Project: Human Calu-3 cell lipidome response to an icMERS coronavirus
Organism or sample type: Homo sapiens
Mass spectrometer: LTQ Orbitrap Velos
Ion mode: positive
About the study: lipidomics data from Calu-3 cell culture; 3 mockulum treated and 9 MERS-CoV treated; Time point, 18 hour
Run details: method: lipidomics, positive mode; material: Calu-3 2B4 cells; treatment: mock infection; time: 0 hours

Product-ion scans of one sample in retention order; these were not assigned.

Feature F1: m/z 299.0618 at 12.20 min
strong (>30%): 134.9809 177.1324 197.1344 199.1565 215.1823 225.1474 271.2801 281.2283 282.8774
medium (5-30%): 83.1126 142.9541 149.0608 155.1819 163.0947 183.0956 194.1695 203.1909 233.0596 236.0269 239.2278 241.1582 243.1554 253.2569 255.1568 257.3020 263.2744 267.1039 270.3380 276.1882
weak (<5%): 99.0449 169.1968 182.1237 211.1349 223.1976 226.2654 231.1512

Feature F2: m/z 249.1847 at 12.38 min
strong (>30%): 176.1704 193.0731 231.2710
medium (5-30%): 109.0865 133.1298 135.0933 137.1162 147.0271 149.1462 151.0424 161.1286 163.1419 165.0285 179.2068 189.2036 192.1188 194.1732 203.2422 207.1278 221.1985 232.1702
weak (<5%): 124.9467 138.0293 143.1429 217.7742

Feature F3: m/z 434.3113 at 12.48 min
strong (>30%): 321.0441 322.9386 376.3018 416.2046 417.2924
medium (5-30%): 169.1029 171.0707 185.1054 210.9769 270.0126 314.3383 321.9846 323.8321 324.9226 332.1870 335.3356 349.8627 371.1396 372.3995 375.0034 377.8121 383.6899 389.2268 390.9153 392.3524 399.3062 418.2627
weak (<5%): 123.0062 128.8894 139.1698 160.9368 193.0040 213.9676 255.0988 348.9527 404.1021

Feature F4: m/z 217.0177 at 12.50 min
strong (>30%): 154.9979 156.9748 173.0300 175.1531 199.0138
medium (5-30%): 110.9930 132.9707 148.9223 158.0012 159.0726 161.1359 189.2059
weak (<5%): 107.0726 120.9716 124.8536 129.0077 135.0472 200.1562 200.8246

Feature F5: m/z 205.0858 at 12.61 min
strong (>30%): 135.0545 147.0782 149.1263 163.1573 177.1564 187.1620
medium (5-30%): 107.0353 109.1231 119.1174 123.1362 126.9999 133.9467 159.0338 161.1029 162.0688 164.0833 175.1107 188.0270
weak (<5%): 142.9937

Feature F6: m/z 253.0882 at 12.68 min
strong (>30%): 217.0863 235.1599
medium (5-30%): 141.0160 147.0963 151.1147 165.0857 175.0890 193.0082 194.9863 197.0369 207.1950 211.0618
weak (<5%): 85.1155 109.0596 111.0680 123.0763 125.0889 128.8753 133.1696 149.0732 179.0768 181.1746 191.1784

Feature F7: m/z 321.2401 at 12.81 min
strong (>30%): 303.3228
medium (5-30%): 164.1450 165.1909 183.0998 235.1259 261.1441 262.2035 263.2901 279.1994 293.2280 304.1775
weak (<5%): 135.1580 189.2353 191.1673 195.2267 209.1031 219.1614 223.2118 245.2992 266.2176 277.2837 305.2271 313.0260

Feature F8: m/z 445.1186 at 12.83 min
strong (>30%): 429.1341
medium (5-30%): 360.0146 385.1560 387.3285 427.1994 428.4026 436.9140
weak (<5%): 341.0878 359.1275

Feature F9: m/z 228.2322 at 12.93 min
strong (>30%): 210.1864
medium (5-30%): 109.0202 111.0962 114.0587 125.0585 128.0763 130.0969 140.0982 168.8200 170.1911 173.1908 175.1147 182.1069 183.0156 184.1052 186.1645 187.2025 192.2138 193.1575 193.9532 198.2210 200.1550 211.1911 212.0105
weak (<5%): 105.0756 113.0662 116.1036 167.9236 208.2616

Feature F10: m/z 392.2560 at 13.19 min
strong (>30%): 308.1501 374.2462
medium (5-30%): 290.1311 307.1721
weak (<5%): 309.1848 375.1333

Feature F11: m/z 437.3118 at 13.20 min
strong (>30%): 308.1962 374.2431 392.2538
medium (5-30%): 367.2975 384.3257 385.3097 402.3362 403.3203 420.3443
weak (<5%): 128.9541

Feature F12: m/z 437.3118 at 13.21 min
strong (>30%): 392.2922
medium (5-30%): 402.4897 419.4180 420.3960

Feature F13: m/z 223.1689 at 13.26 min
strong (>30%): 205.1358 207.1328
medium (5-30%): 123.0603 137.1686 139.0659 164.2086 177.0609 181.1353 187.2287 206.1315 208.9937
weak (<5%): 121.1191 144.9670 151.1342 195.2380 208.1891

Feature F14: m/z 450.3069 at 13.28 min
strong (>30%): 392.3492 432.3661 433.5274
medium (5-30%): 123.1530 159.1095 176.9490 183.0974 233.1031 247.2117 248.0648 250.3061 309.3149 317.6957 318.3831 331.9659 333.2446 335.2269 351.1310 352.3711 360.2280 363.9119 378.0373 390.3022 391.1982 402.2094 407.9685 409.1236 416.3860 418.4677
weak (<5%): 272.1930 287.0319 363.3094 365.9795 368.6555 414.6514 419.2605

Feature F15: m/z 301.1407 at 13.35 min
strong (>30%): 301.1377
medium (5-30%): 227.1907 243.2776 259.1422 273.2489 283.3051
weak (<5%): 81.1112 98.9983 135.0960 145.0198 149.0917 163.0874 170.9234 175.1441 177.0831 185.1898 187.0966 189.0765 199.1905 201.2267 203.2613 215.2331 217.2299 225.1569 229.1679 231.1798 239.0541 241.0478 242.0337 255.1862 256.0204 258.1602 264.8617 267.1970 271.2470 284.1966

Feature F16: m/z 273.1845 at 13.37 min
strong (>30%): 149.1680 255.2370
medium (5-30%): 161.1003 163.0250 173.1245 189.1223 196.1288 199.2480 201.2486 213.1648 215.2705 217.1652 229.9489 231.2658 241.3064 245.3013 256.1694
weak (<5%): 135.0633 174.1535 207.0846 229.1124

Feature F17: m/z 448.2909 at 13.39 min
strong (>30%): 390.4737 391.3748 431.4416 432.3304
medium (5-30%): 288.9221 347.3474 349.3672 357.3434 364.0653 365.1685 386.4413 389.1299 393.4070 404.4598 407.2100 423.2236 430.4623
weak (<5%): 127.0467 169.0919 197.2143 209.0987 292.3259 295.2810 313.2102 317.2780 319.3792 361.4142 373.3164 392.4240 405.3772 414.1772 419.3845 433.3609

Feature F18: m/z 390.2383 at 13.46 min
strong (>30%): 306.1643 390.2384
medium (5-30%): 307.1348 362.2447
weak (<5%): 223.0477

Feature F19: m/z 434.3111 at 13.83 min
strong (>30%): 320.9146 322.9012 416.3983 417.3000
medium (5-30%): 94.9186 127.0013 171.1653 205.0605 209.1527 237.1626 241.1977 262.2025 263.0730 294.2684 303.2957 304.7692 308.1544 318.2591 322.0324 324.0889 324.9957 330.8560 333.1996 349.1098 352.0615 358.7502 360.8162 374.1644 375.2334 389.4522 390.7976 392.1258 393.0179 419.4241 425.4565 426.4518

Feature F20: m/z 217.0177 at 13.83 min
strong (>30%): 155.0701 173.0806 217.0181
medium (5-30%): 111.0437 114.0907 147.0804 161.0953 175.1119 189.0906 189.1254 199.0966
weak (<5%): 102.9615 133.0653 158.0109

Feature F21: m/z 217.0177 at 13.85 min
strong (>30%): 154.9897 157.0711 173.0457 199.0175
medium (5-30%): 111.0535 129.0036 129.9114 147.0317 149.0676 161.1621 175.0712 175.9191 188.9565
weak (<5%): 57.0110 95.0844 123.1251 159.8439

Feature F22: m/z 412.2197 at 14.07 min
strong (>30%): 355.1498 356.1575 412.2198
medium (5-30%): 313.1519
weak (<5%): 257.0898 369.2132

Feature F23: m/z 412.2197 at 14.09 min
strong (>30%): 356.1783
medium (5-30%): 313.2262 355.1473 357.2655 369.3090
weak (<5%): 394.2798 395.3113

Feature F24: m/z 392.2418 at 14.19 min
strong (>30%): 307.1842 308.1913 392.2449
medium (5-30%): 290.1815 306.1807 374.2430
weak (<5%): 289.1781 309.1706

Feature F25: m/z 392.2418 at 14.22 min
strong (>30%): 308.1770 374.2387
medium (5-30%): 290.2241 307.1700
weak (<5%): 306.1258 309.1374

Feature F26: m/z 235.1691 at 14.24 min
strong (>30%): 165.0912 179.0827 217.1558 235.1711
medium (5-30%): 95.0772 113.0212 123.0510 128.8692 135.0196 137.0782 147.0793 151.0465 163.0886 164.0439 175.0789 177.1051 193.1573 207.2184 218.1512
weak (<5%): 69.0912 105.0301 109.0869 119.0479 133.0482 139.0585 160.9768 166.0057 177.8389 188.0155 189.1455 191.1836 192.0410

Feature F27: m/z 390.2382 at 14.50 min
strong (>30%): 306.1708
medium (5-30%): 307.1299 362.2321
weak (<5%): 223.0904

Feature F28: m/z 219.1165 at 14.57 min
strong (>30%): 91.0128 140.9933 163.1531 201.0173
medium (5-30%): 92.0767 121.1117 135.0126 141.9515 145.1447 146.9325 149.1435 161.0365 175.1035 177.1417 178.0854 191.0681
weak (<5%): 183.0529

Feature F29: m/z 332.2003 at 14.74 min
strong (>30%): 192.9828 247.0305 274.2255 287.1047 314.2593 315.2106
medium (5-30%): 149.0786 153.1142 169.1181 176.0819 183.0247 200.9293 204.1662 219.0495 221.2681 227.1447 229.1556 234.1073 237.2501 247.9485 249.1295 251.0025 253.1288 254.0130 257.0785 259.0099 262.1165 269.0655 272.2384 273.2701 276.2812 286.2850 290.1217 301.1314 304.1549 307.0919

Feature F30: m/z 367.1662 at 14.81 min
strong (>30%): 308.9598 349.2626
medium (5-30%): 195.1210 245.1511 253.1326 305.2581 307.3198 331.2649 339.9675 350.2680
weak (<5%): 159.9559 179.0779 244.2661 269.2031 283.1165 285.0898 286.3397 294.1173 322.1151 324.9845
